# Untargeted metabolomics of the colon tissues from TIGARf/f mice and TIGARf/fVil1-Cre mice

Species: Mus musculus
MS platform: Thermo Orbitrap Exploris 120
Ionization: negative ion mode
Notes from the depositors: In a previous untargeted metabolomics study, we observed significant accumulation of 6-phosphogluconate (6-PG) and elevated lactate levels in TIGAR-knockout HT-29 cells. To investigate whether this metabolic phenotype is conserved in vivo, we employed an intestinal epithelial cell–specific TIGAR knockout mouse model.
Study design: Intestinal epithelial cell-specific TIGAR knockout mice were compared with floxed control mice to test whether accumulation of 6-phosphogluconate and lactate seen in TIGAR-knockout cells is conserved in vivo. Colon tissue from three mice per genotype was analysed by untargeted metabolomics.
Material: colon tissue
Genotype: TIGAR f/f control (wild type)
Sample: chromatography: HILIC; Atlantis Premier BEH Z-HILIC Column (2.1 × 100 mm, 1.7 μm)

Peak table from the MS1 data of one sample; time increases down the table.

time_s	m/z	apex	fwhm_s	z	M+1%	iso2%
94	197.9064	1.4e6	2	1	10	42
94	334.9780	1.0e6	3	1	7	34
94	106.9185	9.3e5	3	-	-	-
94	161.9136	6.2e5	3	-	-	-
94	316.9212	5.7e5	4	-	-	-
94	656.8315	5.7e5	3	-	-	-
94	203.0866	5.1e5	3	-	-	-
94	247.8985	4.0e5	3	-	-	-
95	225.9266	1.8e6	3	-	-	-
95	486.8761	8.9e5	3	-	-	-
95	168.9893	1.5e6	1	1	6	-
95	571.8539	8.2e5	3	-	-	-
95	202.0788	8.1e5	3	1	16	-
95	587.8278	6.3e5	3	-	-	-
95	134.8947	5.8e5	3	-	-	-
95	672.8054	5.4e5	3	-	-	-
95	757.7829	4.6e5	3	-	-	-
95	741.8090	4.2e5	3	-	-	-
95	417.8722	3.9e5	3	-	-	-
95	842.7603	3.8e5	3	-	-	-
95	231.9435	1.3e6	4	-	-	-
95	117.0558	1.1e6	5	-	-	-
95	111.0200	6.8e5	4	-	-	-
96	152.9114	1.8e6	2	-	-	-
96	168.9894	1.5e6	1	-	-	-
96	171.8853	7.6e5	1	-	-	-
96	142.9986	6.7e5	2	-	-	-
96	89.0244	4.0e5	9	-	-	-
96	173.8824	3.5e5	4	-	-	-
96	173.0091	3.1e5	3	-	-	-
96	217.8782	4.7e5	4	-	-	-
97	99.0088	4.7e5	1	-	-	-
98	254.0154	1.1e6	13	1	8	-
98	111.0088	3.2e5	2	-	-	-
99	290.9450	4.1e5	7	-	-	-
99	111.0200	5.1e5	1	-	-	-
99	85.0043	4.8e5	6	-	-	-
99	71.0139	4.2e5	3	-	-	-
99	191.0197	3.1e5	2	-	-	-
100	99.0088	1.5e6	7	-	-	-
100	143.9914	3.4e5	3	-	-	-
100	226.9964	1.8e6	9	-	-	-
100	228.9935	6.2e5	8	-	-	-
100	208.9858	3.8e5	9	1	8	33
100	143.9915	3.7e5	5	-	-	-
101	72.9931	1.2e6	4	-	-	-
101	71.0139	4.5e5	2	1	6	-
101	111.0200	5.3e5	2	-	-	-
101	190.0543	4.9e5	3	-	-	-
101	100.0040	4.7e5	6	-	-	-
101	173.0091	2.0e6	8	-	-	-
101	111.0088	4.7e5	3	-	-	-
101	126.9051	3.8e5	4	-	-	-
101	112.9881	4.5e5	7	-	-	-
101	85.0295	3.6e5	3	-	-	-
102	141.0170	2.3e6	14	-	-	-
102	142.9986	2.1e6	8	1	6	-
102	129.0194	7.7e5	9	-	-	-
102	111.0088	4.4e5	5	1	8	-
103	190.0543	6.4e5	2	1	8	4
103	111.0200	5.4e5	2	-	-	-
103	116.9286	3.5e5	1	-	-	-
103	165.0557	3.6e5	1	-	-	-
104	177.0227	3.3e5	7	1	13	-
104	111.0200	4.9e5	2	1	7	-
104	83.0251	3.9e5	17	-	-	-
104	146.9660	1.0e6	2	-	-	-
105	89.0244	6.2e5	7	-	-	-
105	168.9894	1.5e6	9	-	-	-
106	236.0039	2.1e6	9	1	6	-
106	173.0092	1.2e6	9	-	-	-
106	165.0557	1.2e6	9	-	-	-
106	152.0232	1.0e6	4	-	-	-
106	99.0086	8.3e5	2	-	-	-
106	121.0659	4.0e5	8	-	-	-
106	80.9652	5.6e5	1	-	-	-
106	151.0221	4.4e5	3	-	-	-
106	116.9286	3.7e5	3	-	-	-
106	108.0204	3.1e6	4	-	-	-
106	111.0200	5.2e5	4	-	-	-
107	337.0337	8.6e5	6	-	-	-
107	146.9660	8.1e5	5	-	-	-
107	87.0451	1.1e6	2	-	-	-
107	165.0140	6.4e5	2	-	-	-
107	137.0107	4.9e5	6	-	-	-
107	126.9051	3.7e5	3	-	-	-
107	168.9893	1.4e6	2	-	-	-
107	138.0032	7.0e5	3	-	-	-
107	151.0225	4.6e5	4	-	-	-
107	349.0252	3.7e5	5	-	-	-
108	152.0233	8.4e5	3	-	-	-
108	247.9959	1.2e6	7	1	6	5
108	80.9652	1.1e6	4	-	-	-
108	226.9964	7.8e5	2	-	-	-
109	176.0387	5.5e5	9	-	-	-
109	117.0557	4.7e5	1	-	-	-
109	151.0224	4.7e5	3	-	-	-
110	87.0451	1.2e6	4	-	-	-
110	117.0557	1.3e6	1	-	-	-
110	71.0139	8.1e5	4	-	-	-
110	138.0032	5.4e5	2	-	-	-
110	85.0043	4.2e5	7	-	-	-
110	112.0517	3.2e5	2	-	-	-
110	85.0295	4.4e5	9	-	-	-
110	142.9986	1.1e6	5	-	-	-
110	83.0251	4.2e5	7	-	-	-
111	152.0232	9.9e5	4	-	-	-
111	168.9893	1.4e6	2	-	-	-
111	89.0244	1.3e6	6	-	-	-
111	203.0866	5.4e5	10	-	-	-
111	87.0451	1.1e6	2	-	-	-
111	152.0233	1.1e6	1	-	-	-
111	165.0140	5.0e5	1	-	-	-
111	103.0037	3.7e5	6	-	-	-
112	117.0557	3.0e6	2	1	6	-
112	250.9514	3.0e6	9	-	-	-
112	202.0788	9.2e5	11	1	18	-
112	146.9660	6.4e5	2	-	-	-
112	163.0612	4.7e5	4	-	-	-
112	335.1156	4.6e5	6	1	16	-
112	251.9515	3.8e5	9	-	-	-
112	126.9050	3.4e5	1	-	-	-
112	321.0999	3.4e5	5	1	15	-
112	89.0244	1.7e6	3	-	-	-
112	142.9986	1.1e6	4	-	-	-
112	87.0087	9.7e5	1	-	-	-
112	127.0401	5.7e5	6	1	11	-
112	135.0311	3.2e5	2	-	-	-
113	441.0885	9.2e5	3	-	-	-
113	71.0139	1.2e6	3	-	-	-
113	249.0075	7.5e5	4	1	11	6
113	101.0244	3.5e5	8	-	-	-
113	417.1187	1.8e6	15	1	27	4
113	111.0200	5.1e5	6	-	-	-
114	163.0612	3.9e5	3	-	-	-
114	168.9893	1.5e6	2	-	-	-
114	141.0170	1.4e6	2	-	-	-
115	173.0091	9.9e5	5	-	-	-
115	71.0139	9.6e5	4	1	7	-
116	117.0557	2.1e6	2	-	-	-
116	142.9986	9.2e5	2	-	-	-
116	226.9964	7.6e5	19	-	-	-
116	89.0244	1.3e6	2	-	-	-
116	283.0684	1.2e6	6	-	-	-
116	99.0087	6.7e5	3	-	-	-
116	141.0169	1.5e6	3	-	-	-
116	85.0295	7.8e5	2	-	-	-
116	112.0517	3.3e5	16	-	-	-
117	377.0709	1.5e6	7	1	17	-
117	191.0197	1.2e6	5	1	7	-
117	99.0088	5.6e5	3	-	-	-
117	83.0251	5.0e5	21	-	-	-
117	85.0043	4.2e5	7	-	-	-
117	269.0775	3.7e5	7	-	-	-
117	129.0194	3.9e5	5	1	7	-
117	116.9286	4.5e5	14	-	-	-
118	557.1362	2.8e6	6	1	22	-
118	151.0262	1.2e6	4	-	-	-
118	667.1342	7.8e5	6	1	26	-
118	268.0708	6.2e5	7	-	-	-
118	257.1759	5.5e5	5	1	16	-
118	615.0947	4.1e5	7	-	-	-
118	825.2169	3.3e5	6	-	-	-
118	642.1137	8.4e5	7	1	25	-
118	847.1986	8.3e5	5	-	-	-
118	135.0311	8.3e5	8	1	7	-
118	85.0295	6.2e5	2	-	-	-
118	147.0299	3.3e5	6	-	-	-
118	352.0505	3.1e6	7	1	11	2
118	168.9894	1.3e6	9	-	-	-
118	535.1541	1.2e6	6	1	21	5
118	325.0322	6.1e5	8	-	-	-
118	573.1101	4.1e5	6	1	29	-
118	330.0692	4.0e5	6	-	-	-
119	639.1392	6.2e5	6	1	27	-
120	349.0760	1.5e6	8	1	16	-
120	165.0768	8.5e5	6	1	8	-
120	99.0088	4.5e5	1	-	-	-
120	85.0043	3.8e5	3	-	-	-
120	431.0793	3.3e5	7	1	17	-
120	142.9986	4.8e5	2	-	-	-
121	141.0170	2.0e6	8	-	-	-
121	164.0717	4.2e5	1	-	-	-
121	111.0200	4.0e5	1	-	-	-
122	165.0557	1.1e6	1	-	-	-
123	117.0557	1.4e6	2	-	-	-
123	126.9050	3.1e5	3	-	-	-
123	151.0262	9.1e5	8	-	-	-
123	142.9986	4.8e5	2	-	-	-
123	99.0088	3.6e5	4	-	-	-
123	111.0200	4.2e5	2	-	-	-
124	327.2178	3.3e5	4	-	-	-
124	165.0557	1.7e6	2	1	11	-
124	247.0588	4.7e5	6	1	14	-
124	116.9286	3.5e5	3	-	-	-
124	117.0558	1.7e6	2	-	-	-
124	168.9894	1.1e6	3	-	-	-
124	190.0509	7.3e5	1	-	-	-
124	121.0659	6.6e5	5	-	-	-
124	146.0611	3.4e5	1	-	-	-
125	103.0401	2.8e6	2	-	-	-
125	249.0075	9.2e5	4	1	9	-
125	73.0295	3.8e5	3	-	-	-
126	146.0612	6.0e5	1	-	-	-
126	71.0139	5.4e5	6	-	-	-
126	116.9286	4.0e5	4	-	-	-
126	146.9660	2.6e6	13	-	-	-
126	89.0244	9.1e5	1	-	-	-
126	190.0510	1.5e6	5	-	-	-
126	119.0503	1.0e6	6	-	-	-
126	146.0612	7.6e5	2	1	11	-
126	111.0200	4.1e5	4	-	-	-
127	73.0295	9.5e5	1	-	-	-
127	146.9660	2.6e6	7	-	-	-
127	117.0558	2.5e6	5	1	6	-
128	73.0295	1.9e6	1	-	-	-
128	255.1602	8.5e5	9	1	16	-
128	142.9986	6.5e5	1	-	-	-
128	150.0421	3.3e5	4	-	-	-
128	165.0750	1.7e6	7	1	5	-
128	119.0503	5.9e5	2	-	-	-
128	134.8947	4.8e5	8	-	-	-
129	168.9893	1.1e6	2	-	-	-
129	71.0139	5.7e5	2	-	-	-
129	130.0874	4.7e5	1	-	-	-
129	122.9758	4.3e5	6	-	-	-
129	73.0295	2.9e6	2	-	-	-
129	246.0748	1.6e6	8	1	15	-
129	351.1320	7.2e5	6	1	22	-
129	147.0452	3.0e6	7	1	11	-
129	249.0493	1.1e6	8	-	-	-
129	99.0088	4.5e5	5	-	-	-
129	72.0091	3.5e5	6	-	-	-
130	146.0612	7.3e5	4	-	-	-
130	122.9758	4.9e5	1	-	-	-
130	168.9894	1.1e6	3	-	-	-
131	190.0510	1.3e6	2	1	14	-
131	173.0091	7.9e5	3	-	-	-
131	141.0170	2.0e6	6	-	-	-
131	122.9758	6.1e5	2	-	-	-
132	226.9964	7.4e5	5	-	-	-
132	160.0074	4.1e5	3	-	-	-
132	212.0904	1.6e6	2	-	-	-
133	116.9286	3.8e5	4	-	-	-
133	147.0452	9.1e5	4	-	-	-
133	212.0904	1.9e6	1	-	-	-
134	244.9850	3.9e5	4	-	-	-
134	129.0194	4.5e5	8	-	-	-
134	208.0649	3.5e5	3	-	-	-
134	173.0091	1.1e6	4	-	-	-
134	122.9758	9.5e5	3	-	-	-
134	99.0088	5.8e5	5	-	-	-
134	199.0379	3.7e5	2	-	-	-
134	243.0622	3.0e6	3	1	11	2
134	89.0244	2.9e6	8	-	-	-
134	142.9986	1.5e6	5	1	5	-
134	153.0306	9.9e5	2	-	-	-
134	160.0074	9.2e5	3	1	6	7
134	70.0298	6.0e5	3	-	-	-
135	83.0251	7.2e5	1	-	-	-
135	231.1350	6.9e5	2	1	10	-
135	267.0349	5.0e5	2	-	-	-
135	166.0179	3.8e5	2	-	-	-
135	113.0244	3.7e5	4	-	-	-
135	215.0649	1.5e6	2	1	6	-
135	85.0043	5.6e5	20	-	-	-
135	73.0295	2.4e6	2	-	-	-
135	256.1167	5.5e5	2	-	-	-
135	317.1483	5.0e5	2	1	16	-
136	168.9893	1.2e6	4	-	-	-
136	101.0244	1.1e6	2	-	-	-
136	85.0295	7.0e5	4	-	-	-
136	398.2656	4.8e5	2	-	-	-
136	71.0138	2.2e6	1	-	-	-
136	141.0169	2.1e6	1	-	-	-
136	202.0788	1.4e6	5	1	16	-
136	131.0844	4.9e5	4	-	-	-
136	201.0710	3.3e5	5	-	-	-
136	127.0401	1.4e6	2	-	-	-
136	203.0866	9.2e5	5	-	-	-
136	119.0350	4.8e5	4	-	-	-
136	405.2409	3.4e5	4	1	25	-
137	71.0139	2.6e6	2	1	5	-
137	223.0823	1.4e6	5	1	9	-
137	85.0295	9.1e5	2	-	-	-
137	127.0401	1.4e6	1	-	-	-
137	293.2082	1.3e6	3	1	15	-
137	222.1347	1.3e6	4	1	10	-
137	101.0244	1.3e6	1	-	-	-
137	145.0506	8.1e5	3	-	-	-
137	189.0576	6.4e5	6	-	-	-
138	127.0401	1.6e6	1	1	8	-
138	168.9894	1.2e6	6	-	-	-
138	132.0124	5.8e5	1	-	-	-
138	109.0295	3.9e5	5	-	-	-
138	83.0502	3.6e5	5	-	-	-
138	215.0732	3.6e5	3	-	-	-
138	71.0139	2.8e6	3	-	-	-
138	85.0295	1.0e6	3	-	-	-
138	145.0507	9.4e5	2	-	-	-
138	194.0492	6.7e5	1	-	-	-
138	210.1111	5.2e5	3	-	-	-
138	377.1075	3.9e5	6	-	-	-
138	171.0470	3.2e5	4	-	-	-
139	189.0339	7.1e5	3	-	-	-
139	130.0914	5.0e5	4	-	-	-
139	112.0517	3.4e5	12	-	-	-
139	101.0244	2.3e6	4	-	-	-
139	127.0401	2.1e6	2	1	6	-
139	274.0980	7.0e5	4	1	12	-
139	99.0452	3.2e5	5	-	-	-
139	122.0248	3.8e5	1	-	-	-
140	103.0401	2.1e6	2	-	-	-
140	131.0908	2.0e6	1	-	-	-
140	366.2063	5.6e5	2	1	20	-
140	296.0809	4.6e5	2	-	-	-
140	87.0087	4.5e5	3	-	-	-
140	142.9985	4.5e5	1	-	-	-
140	440.2134	3.3e5	3	1	23	-
140	285.0890	9.1e5	2	1	13	4
140	205.0718	6.7e5	2	1	9	-
140	155.0462	5.5e5	5	-	-	-
140	164.0717	1.1e6	2	1	4	-
140	119.0170	1.0e6	1	1	5	5
140	173.0091	7.6e5	1	1	17	-
140	122.0248	6.5e5	2	1	9	-
140	83.0251	4.2e5	3	-	-	-
140	212.0363	3.4e5	2	-	-	-
140	153.9944	3.2e5	2	-	-	-
140	94.9807	3.1e5	9	-	-	-
141	141.0170	2.5e6	7	-	-	-
141	368.1314	1.9e6	2	1	11	10
141	214.0155	1.2e6	4	1	7	6
141	146.9659	3.2e5	1	-	-	-
141	442.1385	3.1e6	2	1	20	4
141	194.0492	1.8e6	5	1	6	5
141	189.0339	9.4e5	2	-	-	-
141	298.1079	5.4e5	2	1	13	-
141	353.1018	5.1e5	2	1	13	-
141	142.9986	2.5e6	2	1	6	1
141	173.0091	1.6e6	1	1	8	-
141	99.0088	6.1e5	3	1	5	-
141	181.0506	5.4e5	3	-	-	-
141	306.0290	5.3e5	2	1	12	-
141	112.0404	3.9e5	2	-	-	-
142	216.9901	2.6e6	3	1	6	5
142	103.0401	5.4e5	7	-	-	-
142	173.0092	1.2e6	1	-	-	-
142	189.0340	8.4e5	2	-	-	-
142	321.0197	8.3e5	4	1	8	9
142	85.0043	6.5e5	7	-	-	-
142	106.9809	5.6e5	3	-	-	-
142	274.0116	4.9e5	2	1	8	7
142	124.0074	3.8e5	5	-	-	-
142	112.0517	3.7e5	2	-	-	-
142	167.0213	2.2e6	5	1	2	6
142	79.9573	6.0e5	6	-	-	-
142	190.0179	5.2e5	4	-	-	-
142	167.0174	4.8e5	5	-	-	-
142	181.0506	5.7e5	3	1	10	-
142	345.0952	3.2e5	5	-	-	-
143	242.0783	1.2e6	6	-	-	-
143	168.9893	1.1e6	3	-	-	-
143	203.0825	4.1e5	1	-	-	-
143	142.9988	7.3e5	2	-	-	-
144	250.9955	2.0e6	5	1	5	5
144	196.0285	6.3e5	1	-	-	-
144	226.9964	3.8e5	9	-	-	-
144	145.0506	3.3e5	8	-	-	-
145	144.0455	5.0e5	6	-	-	-
146	111.0200	7.6e5	2	-	-	-
146	127.9989	5.2e5	1	-	-	-
146	178.0179	1.9e6	2	-	-	-
146	166.0203	5.6e5	1	-	-	-
146	73.0295	3.2e5	8	-	-	-
147	89.0244	7.0e5	9	-	-	-
147	116.9286	4.8e5	6	-	-	-
147	129.0194	4.3e5	8	-	-	-
147	146.9660	2.4e6	11	-	-	-
147	217.0354	1.6e6	5	1	10	2
147	196.0285	9.5e5	5	1	6	-
147	178.0179	2.4e6	3	1	6	5
147	111.0200	1.1e6	5	1	7	-
147	97.0043	4.3e5	4	-	-	-
148	122.9758	7.2e5	8	-	-	-
148	100.9880	6.2e5	4	-	-	-
148	114.0309	4.4e5	3	-	-	-
148	131.0714	3.2e5	8	-	-	-
148	157.0367	2.0e6	4	1	5	-
148	127.9990	9.2e5	4	1	6	-
148	283.1639	4.6e5	6	-	-	-
148	383.1080	3.5e5	4	1	17	-
148	131.0907	1.5e6	7	1	4	-
148	212.0904	1.1e6	3	-	-	-
148	288.0602	5.3e5	6	1	14	-
148	215.0649	3.1e5	8	-	-	-
149	242.0143	3.7e5	4	-	-	-
149	116.0506	3.3e5	7	-	-	-
149	365.0695	4.3e5	5	1	18	-
149	175.0248	1.4e6	3	1	8	2
